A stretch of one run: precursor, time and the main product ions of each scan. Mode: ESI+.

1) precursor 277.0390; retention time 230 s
mz <- c(105.073, 150.090, 152.079, 160.052, 161.060, 161.103, 178.090, 189.057, 259.130, 259.142)
intensity <- c(0.375, 0.453, 0.432, 0.428, 0.863, 0.575, 0.533, 1.000, 0.541, 0.369)

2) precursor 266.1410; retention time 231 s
mz <- c(93.069, 95.088, 96.093, 105.068, 105.074, 110.071, 122.067, 135.082, 145.099, 147.111)
intensity <- c(0.640, 0.763, 0.335, 0.334, 0.296, 0.282, 0.342, 1.000, 0.324, 0.510)

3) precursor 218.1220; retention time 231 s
mz <- c(158.098, 174.093, 175.090, 175.101, 188.109, 189.113)
intensity <- c(0.063, 1.000, 0.041, 0.075, 0.338, 0.078)

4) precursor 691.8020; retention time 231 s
mz <- c(216.146, 245.116, 498.212, 606.300, 620.804, 657.782, 677.818, 678.314, 682.813, 691.811)
intensity <- c(0.083, 0.109, 0.089, 0.083, 0.094, 0.070, 0.149, 0.234, 0.089, 1.000)

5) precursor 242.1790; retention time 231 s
mz <- c(67.054, 91.056, 109.103, 117.080, 146.097, 156.110, 169.078, 182.163, 185.114, 197.088)
intensity <- c(0.227, 0.217, 1.000, 0.265, 0.208, 0.488, 0.201, 0.243, 0.205, 0.227)

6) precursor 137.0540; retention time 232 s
mz <- c(91.056, 93.057, 94.067, 108.082, 109.091, 120.086, 123.076)
intensity <- c(0.056, 0.087, 0.181, 1.000, 0.096, 0.108, 0.043)

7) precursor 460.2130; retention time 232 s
mz <- c(103.038, 103.047, 135.095, 174.151, 183.104, 192.163, 244.108, 271.111, 339.217, 400.257)
intensity <- c(1.000, 0.375, 0.167, 0.668, 0.137, 0.147, 0.177, 0.241, 0.169, 0.235)

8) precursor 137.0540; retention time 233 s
mz <- c(77.039, 91.053, 93.055, 93.062, 94.065, 108.080, 109.065, 109.080, 109.086, 123.070)
intensity <- c(0.088, 0.076, 0.165, 0.071, 0.578, 1.000, 0.083, 0.085, 0.258, 0.073)

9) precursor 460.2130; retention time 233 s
mz <- c(103.039, 174.146, 174.153, 191.094, 192.167, 296.177, 313.142, 341.212, 442.239, 460.215)
intensity <- c(0.261, 0.285, 0.524, 0.227, 0.350, 0.366, 0.275, 0.254, 0.269, 1.000)

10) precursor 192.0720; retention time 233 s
mz <- c(106.066, 107.075, 108.081, 134.060, 149.084, 150.092, 151.093, 174.092)
intensity <- c(0.152, 0.269, 0.419, 0.458, 0.511, 1.000, 0.042, 0.091)

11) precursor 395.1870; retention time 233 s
mz <- c(102.058, 121.090, 143.054, 147.093, 165.097, 184.136, 198.160, 246.117, 267.169, 378.211)
intensity <- c(0.092, 0.070, 0.056, 0.080, 0.053, 0.314, 0.094, 0.051, 1.000, 0.066)

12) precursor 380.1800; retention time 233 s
mz <- c(128.035, 142.124, 187.149, 275.163, 276.159, 280.153, 293.178, 339.157, 362.197, 363.184)
intensity <- c(0.291, 0.155, 0.151, 0.260, 0.115, 0.115, 0.144, 0.133, 1.000, 0.120)

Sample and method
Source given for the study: cover crops
Preparation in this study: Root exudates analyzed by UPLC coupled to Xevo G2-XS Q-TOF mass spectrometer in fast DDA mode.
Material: root exudate
Title: CoverCrop RootExudates LCMS/MS DDA
Repository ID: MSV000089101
